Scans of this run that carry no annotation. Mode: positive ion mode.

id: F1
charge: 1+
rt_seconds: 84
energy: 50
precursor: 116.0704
MZ: [70.0650,116.0705]
ab: [100.00,22.97]

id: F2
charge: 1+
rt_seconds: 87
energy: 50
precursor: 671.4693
MZ: [86.0963,228.3213,228.3729,228.4226,372.4517]
ab: [16.49,17.83,31.84,100.00,19.02]

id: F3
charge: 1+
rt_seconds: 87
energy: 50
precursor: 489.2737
MZ: [52.7516,61.8731,70.0651,86.0965,86.7111,95.1567,120.6628,228.4243,363.0162]
ab: [9.14,9.79,37.89,32.06,10.30,9.61,8.54,100.00,11.88]

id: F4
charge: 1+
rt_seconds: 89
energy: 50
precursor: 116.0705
MZ: [70.0650,116.0705]
ab: [100.00,23.75]

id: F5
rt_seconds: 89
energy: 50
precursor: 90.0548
MZ: [44.0494,90.0550]
ab: [100.00,5.31]

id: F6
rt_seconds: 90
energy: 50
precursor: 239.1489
MZ: [69.0699,70.0653,72.0809,89.0599,90.9861,98.0600,98.0967,103.9670,111.9391]
ab: [48.12,56.30,65.14,100.00,42.94,32.20,99.51,33.69,37.50]

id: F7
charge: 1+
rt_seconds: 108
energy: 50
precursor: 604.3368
MZ: [72.0810,86.0963,137.9635,245.1863]
ab: [6.69,100.00,4.53,7.88]

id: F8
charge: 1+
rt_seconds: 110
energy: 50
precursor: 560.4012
MZ: [70.0650,72.0809,86.0967,208.1140,209.9864,389.3707,482.8829]
ab: [100.00,69.68,53.08,41.14,39.70,41.06,46.68]

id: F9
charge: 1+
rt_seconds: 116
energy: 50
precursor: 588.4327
MZ: [70.0652,76.9857,86.0965,150.0580,203.2148,226.7775]
ab: [100.00,32.69,80.08,28.32,28.76,33.33]

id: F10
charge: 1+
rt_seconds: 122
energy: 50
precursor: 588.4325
MZ: [68.3960,70.0653,86.0965,107.3273,178.9536,180.2691,212.5043,228.3978,228.4284,292.4714]
ab: [11.76,15.38,81.35,12.47,15.19,12.96,12.89,26.56,100.00,14.29]

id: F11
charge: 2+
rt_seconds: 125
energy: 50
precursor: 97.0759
MZ: [50.6996,56.0495,56.1279,57.0673,70.0650,80.8182,97.0759,105.8138,119.9660,167.4111,173.9964]
ab: [1.48,9.44,1.52,1.31,2.69,1.43,100.00,1.52,1.24,1.41,1.30]

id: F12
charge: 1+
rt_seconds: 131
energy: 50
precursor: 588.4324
MZ: [70.0649,86.0965,119.0051,308.3054]
ab: [73.10,100.00,42.24,48.05]

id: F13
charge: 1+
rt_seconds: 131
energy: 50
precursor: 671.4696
MZ: [86.0964,120.0816,169.1339,183.1480,197.1279,211.1455,328.2240,377.2833]
ab: [97.85,35.57,100.00,58.15,57.81,25.34,37.35,26.98]

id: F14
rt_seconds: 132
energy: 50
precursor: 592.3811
MZ: [70.0654,86.0956,86.6714,90.2621,121.5700,228.4000,228.4322,525.3223]
ab: [26.15,21.55,23.96,25.49,20.00,68.26,100.00,22.24]

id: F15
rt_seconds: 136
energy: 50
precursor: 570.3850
MZ: [70.0652,86.0966,110.0713,339.0885,343.0651,351.0352,400.1774,431.9316,457.5042]
ab: [100.00,98.29,54.15,36.30,35.77,30.30,32.89,35.89,31.62]

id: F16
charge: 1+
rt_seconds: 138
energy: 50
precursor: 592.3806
MZ: [79.3674,83.0383,87.5811,115.1890,228.4000,228.4316,377.3092]
ab: [28.78,28.66,28.69,32.71,72.66,100.00,31.93]

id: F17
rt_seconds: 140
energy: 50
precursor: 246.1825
MZ: [69.0698,70.0731,86.0963,87.0996]
ab: [4.35,3.39,100.00,65.77]

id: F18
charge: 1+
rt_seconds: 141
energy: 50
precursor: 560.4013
MZ: [70.0651,72.0810,79.9193,153.7454,228.4020,228.4351]
ab: [70.75,32.98,17.88,19.60,100.00,76.37]

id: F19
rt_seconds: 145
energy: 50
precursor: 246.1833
MZ: [69.0698,86.0963,87.0996]
ab: [2.23,100.00,61.08]

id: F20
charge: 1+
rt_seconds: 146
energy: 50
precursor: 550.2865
MZ: [66.5098,66.5147,78.5471,86.0965,91.4555,228.4177]
ab: [5.55,6.20,5.48,38.23,5.90,100.00]

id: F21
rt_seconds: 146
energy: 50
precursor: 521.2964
MZ: [93.2241,136.6326,182.3646,228.3053,228.3506,228.4060,228.4526,290.8140,462.0719]
ab: [17.53,16.77,15.47,22.41,23.84,100.00,33.03,15.75,16.47]

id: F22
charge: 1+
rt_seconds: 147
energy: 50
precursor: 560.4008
MZ: [70.0650,72.0809,86.0966,262.3132,446.7661]
ab: [100.00,72.12,35.55,25.61,28.83]

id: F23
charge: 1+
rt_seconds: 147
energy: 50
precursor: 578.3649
MZ: [69.2185,70.0650,86.0965,166.4321,227.8484,228.4099]
ab: [12.98,24.08,16.24,12.22,10.93,100.00]

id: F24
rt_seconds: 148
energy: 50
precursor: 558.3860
MZ: [70.0650,72.0807,86.0966,326.9948]
ab: [100.00,19.26,30.30,12.16]

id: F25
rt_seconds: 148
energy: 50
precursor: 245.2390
MZ: [86.0963,132.1020,228.4251]
ab: [100.00,2.34,2.13]

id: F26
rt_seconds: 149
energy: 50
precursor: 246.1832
MZ: [69.0698,70.0731,86.0963,87.0996,132.1018]
ab: [2.27,2.15,100.00,68.21,2.37]

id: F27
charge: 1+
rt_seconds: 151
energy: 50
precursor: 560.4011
MZ: [70.0651,72.0806,97.0779,171.1501]
ab: [100.00,85.89,34.20,42.43]

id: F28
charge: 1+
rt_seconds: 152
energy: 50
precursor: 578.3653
MZ: [70.0649,86.0595,156.8751,163.1067,226.7542,272.0855,332.1810]
ab: [100.00,70.36,66.65,73.54,71.24,77.98,72.75]

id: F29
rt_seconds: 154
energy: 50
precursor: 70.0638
MZ: [43.0542,68.0494,70.0650]
ab: [1.27,0.76,100.00]

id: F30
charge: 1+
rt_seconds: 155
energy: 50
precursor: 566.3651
MZ: [81.8026,228.3800,228.4251,523.4772]
ab: [14.06,29.37,100.00,13.53]

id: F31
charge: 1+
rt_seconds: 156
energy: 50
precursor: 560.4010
MZ: [70.0651,72.0809,242.3030,510.5809]
ab: [100.00,64.26,31.98,30.69]

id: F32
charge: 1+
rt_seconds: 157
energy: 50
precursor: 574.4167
MZ: [72.0807,86.0963,93.9490,105.0976,140.8203,176.9265,214.1716]
ab: [99.02,100.00,38.92,37.84,53.52,42.85,42.85]

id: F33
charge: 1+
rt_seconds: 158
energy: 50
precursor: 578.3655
MZ: [68.4444,77.2479,81.7215,94.7061,97.2778,115.9349,121.8313,131.8268,184.5028,228.4184]
ab: [51.66,55.03,50.54,63.28,52.25,44.41,46.75,43.48,44.07,100.00]

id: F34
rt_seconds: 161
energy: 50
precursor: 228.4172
MZ: [70.0650,72.0807,86.0964,116.0704]
ab: [100.00,2.99,4.44,2.01]

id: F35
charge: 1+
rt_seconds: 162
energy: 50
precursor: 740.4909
MZ: [122.0299,169.1342,197.1288,437.4136]
ab: [22.41,100.00,83.30,22.96]

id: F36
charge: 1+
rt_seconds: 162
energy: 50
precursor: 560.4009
MZ: [70.0651,72.0807,86.0968,96.1176,245.7495,330.3514]
ab: [100.00,58.35,55.22,36.35,37.62,38.40]

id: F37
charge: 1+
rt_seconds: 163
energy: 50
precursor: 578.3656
MZ: [70.0651,86.0965,140.0822,203.8243,411.0877,529.9958]
ab: [72.31,100.00,53.12,51.86,49.02,67.58]

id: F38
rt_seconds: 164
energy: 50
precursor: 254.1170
MZ: [70.0650,110.0712,111.0745,193.0892,208.1104,209.1243,210.1273,226.1229,254.1176]
ab: [3.51,4.93,3.08,2.04,4.53,6.26,4.25,3.24,100.00]

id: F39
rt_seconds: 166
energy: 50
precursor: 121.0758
MZ: [74.0782,93.0446,103.0536,104.0570,121.0755]
ab: [6.81,3.10,2.69,8.50,100.00]

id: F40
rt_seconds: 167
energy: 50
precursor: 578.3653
MZ: [70.0651,86.0965,251.1521,467.0938]
ab: [74.66,100.00,34.25,28.32]

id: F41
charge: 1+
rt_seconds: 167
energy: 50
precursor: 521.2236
MZ: [58.9273,65.7807,213.3494,228.3980,228.4284,248.9546,280.6893]
ab: [16.76,17.03,18.14,25.85,100.00,19.20,20.64]

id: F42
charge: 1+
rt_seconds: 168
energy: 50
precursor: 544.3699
MZ: [64.4761,67.3915,70.0649,86.0965,89.5822,124.1809,228.4084,228.4394,229.1555]
ab: [10.17,9.66,100.00,25.02,10.80,10.38,95.21,24.16,20.15]

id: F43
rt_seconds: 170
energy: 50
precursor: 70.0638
MZ: [43.0541,68.0493,70.0650]
ab: [1.06,1.03,100.00]

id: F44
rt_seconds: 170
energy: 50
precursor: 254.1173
MZ: [70.0650,86.0964,110.0712,111.0746,112.0784,125.0715,138.9845,167.0729,180.0815,194.0974,209.1287,210.1282,226.1238,254.1178]
ab: [4.51,3.35,6.49,5.88,1.95,2.78,1.94,2.45,2.30,2.61,4.80,5.39,3.25,100.00]

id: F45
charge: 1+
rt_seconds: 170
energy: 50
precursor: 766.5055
MZ: [229.1554,243.8712,307.2495,446.6784]
ab: [97.36,74.32,100.00,88.13]

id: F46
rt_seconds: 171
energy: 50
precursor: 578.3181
MZ: [70.0652,86.0964,144.1487,179.8605,274.3437,492.8215]
ab: [100.00,99.17,37.87,36.72,42.04,45.90]

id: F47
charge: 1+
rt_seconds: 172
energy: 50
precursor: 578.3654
MZ: [70.0651,86.0964,138.0313,451.3871]
ab: [100.00,58.64,29.22,29.69]

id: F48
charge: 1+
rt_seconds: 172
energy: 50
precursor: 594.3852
MZ: [70.0651,72.0809,86.0960,95.0992,140.1023,142.0150,152.1176,262.3217,355.3209]
ab: [100.00,70.31,69.04,68.16,57.62,68.07,60.01,66.89,59.18]

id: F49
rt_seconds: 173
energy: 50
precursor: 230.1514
MZ: [70.0650,71.0683,72.0806,86.0963]
ab: [100.00,51.27,3.37,4.48]

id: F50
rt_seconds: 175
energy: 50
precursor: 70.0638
MZ: [43.0542,68.0493,70.0650]
ab: [1.29,0.89,100.00]

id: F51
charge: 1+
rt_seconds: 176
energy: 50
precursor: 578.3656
MZ: [70.0651,86.0964,133.8335,356.0117,476.2159]
ab: [100.00,46.66,29.08,32.67,35.69]

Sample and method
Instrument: Thermo Orbitrap Exploris 240
Run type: pooled QC
Sample: material: Bacterial cells
Study: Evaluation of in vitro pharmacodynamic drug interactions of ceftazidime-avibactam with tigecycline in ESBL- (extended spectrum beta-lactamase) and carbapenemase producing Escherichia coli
